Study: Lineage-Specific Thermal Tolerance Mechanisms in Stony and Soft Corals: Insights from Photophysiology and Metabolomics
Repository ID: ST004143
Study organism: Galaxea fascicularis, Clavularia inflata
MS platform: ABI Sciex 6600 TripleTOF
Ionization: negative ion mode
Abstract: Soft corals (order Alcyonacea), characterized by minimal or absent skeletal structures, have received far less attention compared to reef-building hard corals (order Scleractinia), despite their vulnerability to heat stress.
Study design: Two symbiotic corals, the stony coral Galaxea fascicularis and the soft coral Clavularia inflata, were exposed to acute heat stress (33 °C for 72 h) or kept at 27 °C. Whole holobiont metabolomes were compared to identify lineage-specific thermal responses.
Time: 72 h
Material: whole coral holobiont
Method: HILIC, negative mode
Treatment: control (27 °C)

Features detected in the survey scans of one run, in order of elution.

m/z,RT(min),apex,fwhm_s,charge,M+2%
368.115,1.98,3.2e3,15,-,-
474.160,1.98,2.2e3,7,-,-
667.203,1.99,2.6e4,19,-,-
804.607,1.99,2.5e4,8,1,-
373.070,1.99,1.6e4,24,1,-
818.585,1.99,1.5e4,5,1,38
342.127,1.99,1.1e4,14,1,-
505.339,1.99,8.0e3,7,1,-
185.045,1.99,6.2e3,39,-,-
794.563,1.99,5.1e3,3,-,-
617.356,2.00,3.2e4,10,1,-
567.141,2.00,1.3e4,24,1,-
607.182,2.00,1.1e4,15,1,36
967.518,2.00,1.1e4,15,1,-
817.575,2.00,6.2e3,3,-,-
845.609,2.00,4.2e3,11,-,-
264.080,2.00,3.2e3,5,-,-
442.093,2.00,2.9e3,10,-,-
503.322,2.00,2.6e3,3,-,-
550.307,2.00,2.4e3,7,-,-
554.131,2.00,2.2e3,6,-,-
273.076,2.02,1.2e4,6,-,-
94.981,2.02,1.1e4,26,-,-
806.590,2.02,8.9e3,6,1,-
989.548,2.02,7.4e3,13,1,-
481.256,2.02,6.4e3,12,-,-
970.534,2.02,6.0e3,11,1,-
673.341,2.02,5.0e3,31,-,-
907.540,2.02,4.7e3,16,1,-
305.087,2.02,4.4e3,15,-,-
1104.557,2.02,4.3e3,8,1,-
777.575,2.02,3.6e3,5,-,-
193.029,2.02,3.3e3,20,-,-
264.075,2.02,3.2e3,9,-,-
206.990,2.02,2.8e3,17,-,-
333.129,2.02,2.7e3,9,-,-
905.532,2.02,2.7e3,4,-,-
289.180,2.02,2.6e3,17,-,-
442.091,2.02,2.5e3,16,-,-
683.366,2.02,2.4e3,8,-,-
1000.565,2.02,2.3e3,18,-,-
740.436,2.02,1.9e3,3,-,-
525.270,2.03,1.6e4,19,1,-
153.066,2.03,1.2e4,11,-,-
577.320,2.03,9.4e3,13,1,-
129.019,2.03,7.8e3,38,-,-
430.134,2.03,7.1e3,15,-,-
527.209,2.03,5.9e3,5,1,-
316.049,2.03,5.7e3,8,-,-
606.276,2.03,5.7e3,7,1,-
670.200,2.03,4.7e3,4,-,-
792.552,2.03,4.4e3,4,-,-
744.481,2.03,4.2e3,6,-,-
556.124,2.03,2.9e3,8,-,-
438.157,2.03,2.9e3,9,-,-
792.253,2.03,2.9e3,5,-,-
166.016,2.03,2.7e3,23,-,-
601.271,2.03,2.7e3,6,-,-
965.529,2.03,2.7e3,7,-,-
840.219,2.03,2.4e3,7,-,-
415.099,2.03,2.3e3,11,-,-
445.091,2.03,2.2e3,5,-,-
703.167,2.03,2.2e3,9,-,-
780.200,2.03,2.1e3,6,-,-
668.205,2.04,1.5e4,20,-,-
76.970,2.04,1.2e4,20,-,-
527.255,2.04,1.1e4,11,-,-
126.056,2.04,8.2e3,11,-,-
235.003,2.04,7.8e3,8,-,-
233.024,2.04,6.7e3,17,-,-
326.081,2.04,4.4e3,7,-,-
793.541,2.04,4.1e3,11,-,-
716.293,2.04,3.8e3,4,-,-
1130.567,2.04,3.8e3,8,1,-
554.274,2.04,3.6e3,18,-,-
299.070,2.04,3.4e3,7,-,-
226.995,2.04,3.1e3,12,-,-
217.029,2.04,2.6e3,15,-,-
523.253,2.05,9.9e3,10,-,-
922.559,2.05,6.8e3,11,-,-
861.603,2.05,6.3e3,8,-,-
764.356,2.05,4.5e3,5,-,-
254.013,2.05,4.0e3,9,-,-
544.160,2.05,3.4e3,12,-,-
207.984,2.05,3.2e3,7,-,-
714.277,2.05,3.1e3,7,-,-
183.005,2.05,2.7e3,15,-,-
973.553,2.05,2.2e3,7,-,-
341.088,2.05,2.2e3,7,-,-
158.994,2.05,1.9e3,5,-,-
364.037,2.05,1.9e3,7,-,-
492.308,2.06,2.4e4,9,1,-
79.957,2.06,1.2e4,11,-,-
215.032,2.06,8.4e3,19,-,-
477.307,2.06,5.5e3,7,-,-
518.035,2.06,4.1e3,6,-,-
512.133,2.07,6.5e3,9,-,-
490.292,2.07,6.3e3,9,-,-
585.289,2.07,2.7e3,9,-,-
385.014,2.07,2.5e3,5,-,-
897.534,2.07,2.3e3,6,-,-
157.991,2.08,3.2e4,9,-,-
232.028,2.08,1.0e4,9,-,-
685.491,2.08,9.1e3,5,1,-
969.527,2.08,9.0e3,6,-,-
162.022,2.08,5.8e3,22,-,-
924.561,2.08,5.5e3,11,1,-
446.103,2.08,4.1e3,15,-,-
413.065,2.08,2.2e3,5,-,-
285.207,2.08,2.0e3,6,-,-
257.077,2.09,4.6e3,8,-,-
969.565,2.09,2.9e3,6,-,-
635.313,2.09,2.7e3,6,-,-
561.242,2.09,2.6e3,5,-,-
289.031,2.09,2.5e3,7,-,-
150.056,2.09,2.4e3,26,-,-
637.328,2.10,1.7e4,9,1,-
728.296,2.10,9.6e3,9,1,-
240.018,2.10,5.8e3,17,-,-
447.107,2.10,5.0e3,9,-,-
281.071,2.10,4.9e3,6,-,-
729.296,2.10,3.6e3,5,-,-
945.532,2.10,3.4e3,12,-,-
138.055,2.10,3.1e3,24,-,-
236.993,2.10,3.1e3,14,-,-
320.073,2.10,2.5e3,5,-,-
702.456,2.10,2.2e3,14,-,-
190.018,2.10,2.2e3,7,-,-
947.542,2.10,2.0e3,5,-,-
609.297,2.10,1.9e3,3,-,-
923.558,2.12,1.2e4,11,1,41
192.030,2.12,8.6e3,88,-,-
498.117,2.12,8.3e3,21,-,-
895.526,2.12,8.3e3,9,1,-
862.614,2.12,5.2e3,6,-,-
295.100,2.12,2.8e3,15,-,-
531.145,2.12,2.4e3,9,-,-
312.071,2.12,2.1e3,5,-,-
588.264,2.13,3.5e3,19,-,-
539.248,2.13,2.5e3,15,-,-
293.053,2.13,2.3e3,3,-,-
890.593,2.13,2.3e3,9,-,-
647.229,2.13,2.2e3,5,-,-
627.283,2.14,2.5e3,7,-,-
817.578,2.15,3.6e3,6,-,-
984.576,2.15,3.6e3,5,-,-
580.256,2.15,3.5e3,7,-,-
563.252,2.15,2.0e3,7,-,-
791.567,2.16,1.4e4,6,1,44
834.579,2.16,7.1e3,10,-,-
279.105,2.16,4.4e3,15,-,-
268.091,2.16,3.5e3,16,-,-
682.297,2.16,3.5e3,5,-,-
608.411,2.16,3.4e3,4,-,-
273.054,2.16,2.8e3,7,-,-
478.293,2.16,2.5e3,5,-,-
607.283,2.16,2.1e3,5,-,-
377.232,2.17,2.8e4,12,1,-
462.297,2.17,2.1e4,27,1,-
635.366,2.17,1.9e4,6,1,-
804.547,2.17,8.2e3,8,-,-
530.142,2.17,7.9e3,21,-,-
789.550,2.17,6.9e3,5,-,-
304.093,2.17,5.2e3,10,-,-
623.356,2.17,3.6e3,9,-,-
1043.540,2.18,2.4e4,6,1,30
763.537,2.18,1.6e4,4,-,-
253.093,2.18,1.2e4,17,-,-
579.252,2.18,1.0e4,7,-,-
936.646,2.18,9.9e3,7,1,-
553.122,2.18,9.5e3,23,1,-
544.282,2.18,5.4e3,10,-,-
983.577,2.18,5.3e3,7,-,-
466.318,2.18,5.1e3,19,-,-
971.547,2.18,4.6e3,4,-,-
806.577,2.18,4.5e3,4,1,-
835.526,2.18,4.3e3,10,1,-
807.488,2.18,3.2e3,6,-,-
633.350,2.18,3.2e3,7,-,-
601.276,2.18,2.8e3,8,-,-
399.191,2.18,2.8e3,19,-,-
606.176,2.18,2.6e3,5,-,-
337.164,2.18,2.6e3,39,-,-
228.077,2.18,2.3e3,9,-,-
311.045,2.18,2.2e3,9,-,-
561.247,2.18,2.1e3,6,-,-
626.278,2.18,1.9e3,3,-,-
398.193,2.18,1.9e3,3,-,-
684.266,2.19,3.0e4,7,1,11
165.055,2.19,2.5e4,9,-,-
955.541,2.19,2.3e4,6,1,-
577.242,2.19,1.9e4,8,1,-
604.259,2.19,1.0e4,8,1,-
804.600,2.19,8.0e3,5,-,-
542.267,2.19,7.5e3,9,-,-
606.275,2.19,7.4e3,8,-,-
580.382,2.19,5.3e3,4,-,-
761.521,2.19,2.7e3,3,-,-
762.528,2.19,2.6e3,3,-,-
1015.561,2.20,1.8e4,6,1,-
305.175,2.20,9.1e3,8,-,-
582.395,2.20,8.4e3,4,1,-
267.123,2.20,7.8e3,30,-,-
268.088,2.20,3.8e3,6,-,-
706.284,2.20,2.9e3,5,-,-
450.296,2.20,2.4e3,18,-,-
510.287,2.20,2.2e3,6,-,-
603.296,2.20,2.0e3,6,-,-
1004.564,2.20,1.9e3,6,-,-
119.049,2.20,1.9e3,5,-,-
936.576,2.22,2.4e4,4,1,32
796.557,2.22,2.0e4,4,1,-
1020.554,2.22,2.0e4,5,1,19
543.278,2.22,1.8e4,11,-,-
390.154,2.22,1.7e4,10,1,-
218.066,2.22,1.6e4,7,1,-
993.537,2.22,1.4e4,5,-,-
265.110,2.22,1.0e4,10,-,-
147.045,2.22,6.6e3,9,-,-
558.397,2.22,5.9e3,5,-,-
862.560,2.22,5.6e3,6,-,-
917.592,2.22,2.5e3,3,-,-
661.243,2.22,2.2e3,4,-,-
934.587,2.23,1.1e4,6,-,-
968.715,2.23,1.1e4,5,1,35
144.012,2.23,6.9e3,7,-,-
935.577,2.23,5.9e3,6,-,-
243.043,2.23,5.4e3,6,-,-
239.128,2.23,5.1e3,18,-,-
279.106,2.23,3.5e3,12,-,-
199.060,2.23,3.0e3,12,-,-
347.138,2.23,2.2e3,6,-,-
230.139,2.23,1.9e3,3,-,-
159.065,2.23,1.9e3,7,-,-
141.055,2.24,1.0e4,14,-,-
929.525,2.24,9.2e3,8,-,-
556.381,2.24,8.0e3,5,1,-
256.129,2.24,2.1e3,4,-,-
997.554,2.25,2.3e4,19,1,27
774.541,2.25,1.9e4,5,1,-
532.383,2.25,1.1e4,5,-,-
772.523,2.25,5.3e3,3,1,-
758.494,2.25,4.0e3,5,-,-
920.638,2.25,3.5e3,4,-,-
927.645,2.25,3.4e3,8,-,-
954.678,2.25,3.3e3,6,-,-
952.657,2.25,2.3e3,6,-,-
849.581,2.25,2.3e3,5,-,-
878.623,2.26,3.7e4,6,1,-
880.634,2.26,2.9e4,6,1,-
309.133,2.26,2.1e4,22,1,-
939.602,2.26,1.3e4,6,1,36
904.590,2.26,1.1e4,4,1,80
876.609,2.26,7.1e3,5,1,-
885.635,2.26,5.7e3,6,1,-
553.265,2.26,5.6e3,22,-,-
907.558,2.26,4.4e3,9,-,-
762.540,2.26,3.3e3,6,-,-
1134.660,2.26,3.0e3,4,-,-
942.571,2.26,3.0e3,8,-,-
295.102,2.26,2.0e3,5,-,-
535.302,2.27,3.2e4,12,1,7
892.605,2.27,3.0e4,4,1,-
894.618,2.27,2.2e4,6,1,-
921.558,2.27,1.5e4,18,1,-
822.568,2.27,8.8e3,10,1,-
748.150,2.27,8.6e3,5,1,-
387.085,2.27,8.1e3,11,-,-
792.559,2.27,7.8e3,3,-,-
890.589,2.27,6.9e3,5,1,-
709.512,2.27,6.4e3,6,1,-
899.618,2.27,5.7e3,8,-,-
516.127,2.27,4.9e3,12,-,-
928.582,2.27,4.2e3,5,-,-
746.141,2.27,3.9e3,3,-,-
528.268,2.27,3.6e3,12,-,-
582.381,2.27,2.8e3,3,-,-
740.498,2.27,2.8e3,4,-,-
553.517,2.27,2.1e3,10,-,-
837.594,2.28,6.9e3,3,-,-
914.545,2.28,5.4e3,6,1,-
977.582,2.28,4.6e3,5,1,-
846.586,2.28,4.5e3,6,-,-
822.436,2.28,4.1e3,5,-,-
397.181,2.28,2.6e3,6,-,-
560.308,2.28,2.3e3,5,-,-
911.573,2.29,2.3e4,5,1,29
734.512,2.29,1.6e4,4,1,-
720.209,2.29,1.2e4,4,1,-
902.573,2.29,1.2e4,3,1,25
872.589,2.29,6.6e3,12,-,-
926.643,2.29,5.9e3,8,-,-
768.528,2.29,4.8e3,6,-,-
955.593,2.29,4.6e3,3,-,-
1106.629,2.29,4.6e3,4,1,-
508.301,2.29,4.5e3,5,-,-
786.511,2.29,2.8e3,6,-,-
788.520,2.30,1.6e4,4,1,-
790.537,2.30,1.4e4,4,1,-
681.484,2.30,1.2e4,5,1,-
909.564,2.30,1.1e4,6,1,-
805.556,2.30,9.7e3,4,-,-
809.577,2.30,9.6e3,7,-,-
671.511,2.30,7.6e3,14,1,-
707.497,2.30,7.4e3,8,1,-
949.554,2.30,6.0e3,3,1,-
767.568,2.30,5.6e3,3,-,-
730.465,2.30,4.6e3,4,1,-
718.199,2.30,4.4e3,3,-,-
900.568,2.30,4.2e3,4,-,-
848.584,2.30,3.9e3,6,-,-
863.576,2.30,3.7e3,3,-,-
210.040,2.30,3.3e3,17,-,-
938.670,2.30,3.3e3,11,-,-
705.483,2.30,3.1e3,5,1,-
927.571,2.30,2.8e3,8,-,-
327.154,2.30,2.2e3,4,-,-
810.565,2.31,1.9e4,6,-,-
619.369,2.31,1.8e4,4,-,-
811.562,2.31,1.6e4,5,-,-
283.129,2.31,1.0e4,11,1,-
871.598,2.31,8.9e3,6,-,-
908.607,2.31,8.6e3,5,-,-
835.564,2.31,7.5e3,4,-,-
174.041,2.31,6.4e3,15,-,-
641.500,2.31,5.7e3,10,1,-
159.029,2.31,5.0e3,13,-,-
679.469,2.31,4.2e3,4,-,-
823.959,2.31,4.1e3,6,-,-
924.631,2.31,3.9e3,3,-,-
821.949,2.31,2.6e3,3,-,-
794.569,2.32,3.9e4,4,1,-
841.579,2.32,3.6e4,3,-,-
694.477,2.32,4.6e3,3,1,-
837.557,2.32,4.1e3,4,-,-
942.605,2.32,3.1e3,5,-,-
112.040,2.32,2.7e3,31,-,-
197.030,2.32,2.4e3,11,-,-
504.354,2.32,2.0e3,3,-,-
842.586,2.33,3.9e4,6,1,-
658.499,2.33,2.7e4,12,1,-
792.553,2.33,2.1e4,8,1,-
521.286,2.33,2.0e4,10,1,-
764.530,2.33,1.8e4,6,-,-
766.540,2.33,1.7e4,6,-,-
782.536,2.33,1.5e4,9,1,-
767.533,2.33,1.1e4,6,1,-
884.601,2.33,7.4e3,8,-,-
683.554,2.33,6.7e3,4,-,-
910.601,2.33,5.4e3,4,-,-
281.073,2.33,3.8e3,10,-,-
607.369,2.33,3.5e3,4,-,-
883.588,2.33,2.2e3,4,-,-
801.575,2.34,3.0e4,4,-,-
527.253,2.34,2.5e4,7,1,-
754.503,2.34,1.6e4,3,1,17
740.512,2.34,7.2e3,4,1,-
847.622,2.34,6.2e3,5,-,-
762.507,2.34,5.7e3,4,1,-
673.492,2.34,5.7e3,8,-,-
408.175,2.34,4.8e3,12,-,-
728.555,2.34,4.5e3,4,-,-
700.526,2.34,4.3e3,3,-,-
896.560,2.34,4.3e3,3,-,-
698.514,2.34,3.4e3,5,-,-
267.098,2.34,3.1e3,11,-,-
158.082,2.34,2.9e3,9,-,-
479.276,2.34,2.8e3,14,-,-
882.583,2.34,2.4e3,7,-,-
646.444,2.34,2.3e3,6,-,-
477.278,2.34,2.3e3,17,-,-
628.430,2.34,2.3e3,6,-,-
374.073,2.34,1.9e3,16,-,-
593.355,2.35,3.2e4,4,1,9
807.585,2.35,2.4e4,4,1,-
808.580,2.35,1.3e4,6,-,-
736.495,2.35,1.1e4,4,1,-
821.573,2.35,8.6e3,4,-,-
752.489,2.35,6.3e3,4,1,-
886.616,2.35,6.3e3,8,-,-
730.573,2.35,5.6e3,4,1,-
873.594,2.35,4.1e3,5,-,-
219.175,2.35,4.1e3,93,-,-
744.551,2.35,3.1e3,3,-,-
685.512,2.35,2.9e3,3,-,-
281.247,2.35,1.9e3,9,-,-
699.508,2.35,1.9e3,3,-,-
353.232,2.37,2.8e4,21,1,-
605.354,2.37,8.3e3,10,1,-
655.524,2.37,7.5e3,5,1,-
669.496,2.37,3.8e3,4,-,-
347.136,2.37,2.0e3,5,-,-
776.578,2.38,3.7e4,4,1,-
780.569,2.38,2.2e4,3,-,-
788.546,2.38,7.5e3,3,-,-
762.560,2.38,6.9e3,3,-,-
900.594,2.38,3.5e3,5,-,-
871.618,2.38,3.3e3,5,-,-
585.373,2.38,3.0e3,3,-,-
995.599,2.38,2.8e3,4,-,-
